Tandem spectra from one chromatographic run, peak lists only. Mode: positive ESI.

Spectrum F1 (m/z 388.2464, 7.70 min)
(341.180,100), (276.115,42), (359.190,23), (294.314,21), (136.122,19), (373.963,19), (132.047,18), (312.335,17), (295.189,17), (117.063,16), (241.077,16), (157.008,16), (167.106,16), (386.216,16), (216.096,15), (234.058,15), (327.170,15), (111.097,15)

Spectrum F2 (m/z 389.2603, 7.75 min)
(262.175,100), (389.261,24), (105.068,21), (276.188,19), (283.090,19), (387.240,19), (149.026,18), (333.195,18), (372.359,16), (150.025,16), (279.189,15), (387.186,14), (125.090,14), (262.206,14), (263.174,14), (297.209,14), (122.055,13), (318.874,13)

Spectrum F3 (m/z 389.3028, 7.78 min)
(262.184,100), (247.215,76), (109.100,72), (371.127,58), (343.260,56), (123.115,52), (179.988,51), (198.101,51), (329.170,51), (193.088,50), (344.238,48), (115.078,47), (243.105,46), (263.171,45), (225.081,44), (233.115,44), (289.059,44), (293.130,44)

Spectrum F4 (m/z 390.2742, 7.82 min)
(272.220,100), (212.059,91), (109.109,88), (149.025,88), (106.887,78), (245.148,77), (296.329,77), (329.200,77), (122.106,75), (331.091,72), (331.149,72), (262.177,70), (297.217,70), (387.171,69), (68.013,67), (150.028,67), (221.009,66), (303.193,62)

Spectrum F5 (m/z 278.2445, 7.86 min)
(116.930,100), (133.030,55), (213.000,55), (185.038,52), (149.022,51), (201.042,51), (230.096,50), (139.080,42), (221.927,41), (95.080,39), (253.197,38), (150.016,35), (178.975,35), (198.931,35), (276.152,35), (48.946,34), (238.980,6)

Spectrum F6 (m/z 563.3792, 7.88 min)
(561.357,100), (307.230,84), (108.086,59), (223.148,46), (306.243,46), (312.175,46), (563.381,46), (193.087,45), (438.200,45), (167.122,44), (316.176,43), (277.092,42), (390.212,42), (421.179,42), (123.113,41), (348.145,41), (139.073,40), (173.016,40)

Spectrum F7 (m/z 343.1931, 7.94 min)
(139.000,100), (343.195,96), (121.105,61), (119.021,59), (224.097,59), (212.051,57), (101.057,54), (203.187,51), (244.049,51), (205.052,50), (219.105,50), (252.118,50), (159.120,49), (99.045,48), (123.108,48), (178.004,48), (193.041,48), (210.042,48)

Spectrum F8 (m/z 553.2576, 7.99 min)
(553.251,100), (419.178,57), (551.354,49), (551.395,43), (349.213,38), (327.187,36), (317.241,30), (155.101,30), (466.300,29), (373.206,29), (165.164,27), (401.242,27), (551.163,27), (285.114,27), (413.141,27), (455.184,27), (288.913,26), (277.187,25)

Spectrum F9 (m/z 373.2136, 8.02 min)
(119.089,100), (214.976,97), (194.129,90), (257.132,87), (317.163,87), (311.184,83), (107.091,78), (159.118,77), (166.075,77), (325.203,75), (237.119,73), (111.080,70), (123.077,70), (198.123,68), (261.137,68), (292.167,65), (151.156,63), (361.195,63)

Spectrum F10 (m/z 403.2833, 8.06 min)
(343.194,100), (401.299,68), (403.284,62), (203.096,58), (115.052,51), (142.074,50), (286.189,47), (345.128,47), (128.080,46), (303.199,44), (305.212,44), (350.245,44), (299.185,43), (109.100,42), (133.104,42), (356.208,42), (267.109,42), (400.397,39)

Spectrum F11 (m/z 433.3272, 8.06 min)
(431.346,100), (433.333,58), (327.218,55), (373.316,53), (431.248,53), (337.198,50), (331.177,49), (207.098,48), (431.277,45), (151.139,39), (245.151,37), (279.156,37), (405.386,36), (197.952,35), (263.119,34), (373.230,34), (177.158,33), (250.109,33)

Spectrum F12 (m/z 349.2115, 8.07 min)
(179.137,100), (123.077,74), (347.213,60), (331.167,53), (109.063,51), (109.098,49), (249.071,49), (347.243,49), (124.990,46), (165.121,46), (239.143,43), (107.089,42), (191.127,42), (343.179,42), (180.148,41), (293.209,40), (207.089,39), (214.163,39)

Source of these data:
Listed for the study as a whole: Acropora, Porites
Instrument: maXis
Material: coral or algae tissue disc
Method: maXis qTOF positive mode
Transect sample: C
Extract: 70% methanol
Setting: Millennium island
Study: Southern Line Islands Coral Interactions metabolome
